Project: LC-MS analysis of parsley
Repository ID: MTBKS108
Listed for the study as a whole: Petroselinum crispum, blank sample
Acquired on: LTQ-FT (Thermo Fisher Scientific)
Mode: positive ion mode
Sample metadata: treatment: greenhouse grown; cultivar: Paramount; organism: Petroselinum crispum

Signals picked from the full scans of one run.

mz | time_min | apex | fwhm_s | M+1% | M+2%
552.2288 | 41.72 | 4.6e4 | 13 | 22 | -
581.6082 | 41.72 | 2.9e4 | 9 | - | -
727.2083 | 41.72 | 2.6e4 | 13 | 34 | -
517.3220 | 41.72 | 2.6e4 | 11 | - | -
717.3307 | 41.75 | 6.4e4 | 13 | 31 | -
465.1392 | 41.75 | 3.7e4 | 16 | 25 | -
492.2835 | 41.75 | 3.1e4 | 15 | 28 | -
492.2076 | 41.75 | 2.7e4 | 16 | 27 | -
350.2174 | 41.79 | 4.6e4 | 15 | 18 | -
526.2090 | 41.79 | 3.4e4 | 9 | - | -
643.3174 | 41.79 | 3.1e4 | 16 | - | -
547.2389 | 41.79 | 3.1e4 | 16 | 31 | -
542.2598 | 41.82 | 9.5e4 | 15 | 32 | -
363.1801 | 41.82 | 6.1e4 | 7 | 16 | -
347.1701 | 41.82 | 4.5e4 | 18 | 17 | -
693.3330 | 41.82 | 3.5e4 | 11 | 38 | -
390.1396 | 41.85 | 8.3e4 | 20 | 15 | -
800.4312 | 41.85 | 5.0e4 | 11 | 29 | -
647.2184 | 41.85 | 4.6e4 | 17 | 29 | -
538.2860 | 41.85 | 3.5e4 | 22 | - | -
418.2469 | 41.85 | 3.3e4 | 19 | - | -
484.2058 | 41.87 | 5.8e4 | 7 | - | -
373.1130 | 41.90 | 1.2e5 | 20 | 18 | -
484.2755 | 41.90 | 4.8e4 | 15 | 27 | -
526.2157 | 41.90 | 4.3e4 | 11 | - | -
613.9158 | 41.90 | 3.3e4 | 26 | - | -
480.4569 | 41.90 | 3.0e4 | 15 | - | -
427.2360 | 41.93 | 7.2e4 | 13 | - | -
412.2178 | 41.93 | 6.4e4 | 17 | 18 | -
387.2015 | 41.93 | 5.7e4 | 18 | - | -
787.2661 | 41.93 | 3.8e4 | 17 | 38 | -
413.1444 | 41.93 | 3.1e4 | 18 | - | -
467.2489 | 41.93 | 2.8e4 | 20 | - | -
464.2129 | 41.97 | 5.6e4 | 15 | 22 | -
467.2284 | 41.97 | 3.9e4 | 13 | - | -
347.1337 | 41.97 | 3.7e4 | 13 | - | -
526.2231 | 41.97 | 2.9e4 | 13 | - | -
581.6131 | 41.97 | 2.7e4 | 11 | - | -
548.1437 | 42.00 | 9.6e4 | 13 | 28 | -
463.2689 | 42.00 | 4.9e4 | 17 | - | -
581.5985 | 42.00 | 4.7e4 | 22 | - | -
650.0172 | 42.00 | 4.0e4 | 22 | - | -
736.6723 | 42.00 | 3.3e4 | 40 | - | -
613.9067 | 42.00 | 3.3e4 | 8 | - | -
183.0859 | 42.00 | 2.9e4 | 33 | - | -
552.5193 | 42.00 | 2.6e4 | 22 | - | -
536.1975 | 42.03 | 1.2e5 | 35 | 21 | -
555.2417 | 42.03 | 9.0e4 | 17 | 27 | 10
517.2857 | 42.03 | 7.6e4 | 15 | 24 | -
463.2176 | 42.03 | 6.0e4 | 13 | 33 | 20
526.2094 | 42.03 | 4.1e4 | 9 | - | -
509.1768 | 42.03 | 3.9e4 | 20 | 23 | -
399.1650 | 42.06 | 3.0e4 | 41 | - | -
581.6047 | 42.09 | 3.3e4 | 13 | - | -
612.2502 | 42.09 | 3.2e4 | 15 | 24 | -
602.2745 | 42.09 | 2.7e4 | 13 | - | -
465.2332 | 42.12 | 8.4e4 | 14 | 23 | -
447.2226 | 42.12 | 5.4e4 | 14 | 24 | -
503.1891 | 42.12 | 4.5e4 | 11 | 20 | -
285.1697 | 42.12 | 2.7e4 | 13 | - | -
592.3904 | 42.18 | 2.6e4 | 12 | - | -
547.3328 | 42.21 | 9.6e4 | 14 | 24 | -
350.2174 | 42.21 | 9.5e4 | 14 | 15 | -
547.2389 | 42.21 | 6.1e4 | 16 | 22 | -
585.2884 | 42.24 | 1.0e5 | 14 | 25 | 8
512.2338 | 42.24 | 5.6e4 | 12 | 25 | -
442.1709 | 42.24 | 4.3e4 | 14 | 19 | -
564.3458 | 42.24 | 3.1e4 | 12 | 35 | -
542.2447 | 42.30 | 7.2e4 | 13 | 23 | -
363.1649 | 42.30 | 4.7e4 | 15 | 19 | -
551.2124 | 42.30 | 3.1e4 | 11 | - | -
659.2912 | 42.30 | 2.6e4 | 9 | - | -
400.2541 | 42.33 | 6.6e4 | 18 | 24 | -
352.1602 | 42.33 | 4.4e4 | 20 | 22 | -
526.2242 | 42.33 | 3.6e4 | 8 | - | -
581.6119 | 42.33 | 3.6e4 | 6 | - | -
650.0339 | 42.33 | 3.1e4 | 8 | - | -
281.1382 | 42.36 | 5.8e4 | 15 | 16 | -
526.2062 | 42.36 | 5.2e4 | 32 | - | -
455.2488 | 42.36 | 4.3e4 | 15 | 24 | -
472.2753 | 42.36 | 4.2e4 | 13 | - | -
736.6820 | 42.36 | 3.4e4 | 16 | - | -
690.6409 | 42.36 | 3.4e4 | 15 | - | -
443.1914 | 42.36 | 2.6e4 | 15 | - | -
804.3283 | 42.36 | 2.6e4 | 13 | 51 | -
765.2239 | 42.40 | 5.8e4 | 18 | 43 | -
942.3253 | 42.40 | 3.4e4 | 11 | 49 | -
389.2170 | 42.43 | 4.4e4 | 16 | - | -
519.1863 | 42.43 | 4.4e4 | 18 | 35 | -
480.4324 | 42.43 | 3.1e4 | 16 | - | -
383.1700 | 42.43 | 2.9e4 | 13 | - | -
504.3017 | 42.43 | 2.7e4 | 14 | - | -
762.3184 | 42.46 | 1.2e5 | 16 | 35 | 12
653.2080 | 42.46 | 8.6e4 | 19 | 31 | -
671.2380 | 42.46 | 7.4e4 | 21 | - | -
616.2603 | 42.46 | 6.6e4 | 18 | 27 | -
419.1913 | 42.46 | 3.7e4 | 18 | - | -
325.1129 | 42.46 | 3.7e4 | 17 | - | -
506.1872 | 42.46 | 3.4e4 | 14 | - | -
690.6291 | 42.46 | 3.2e4 | 23 | - | -
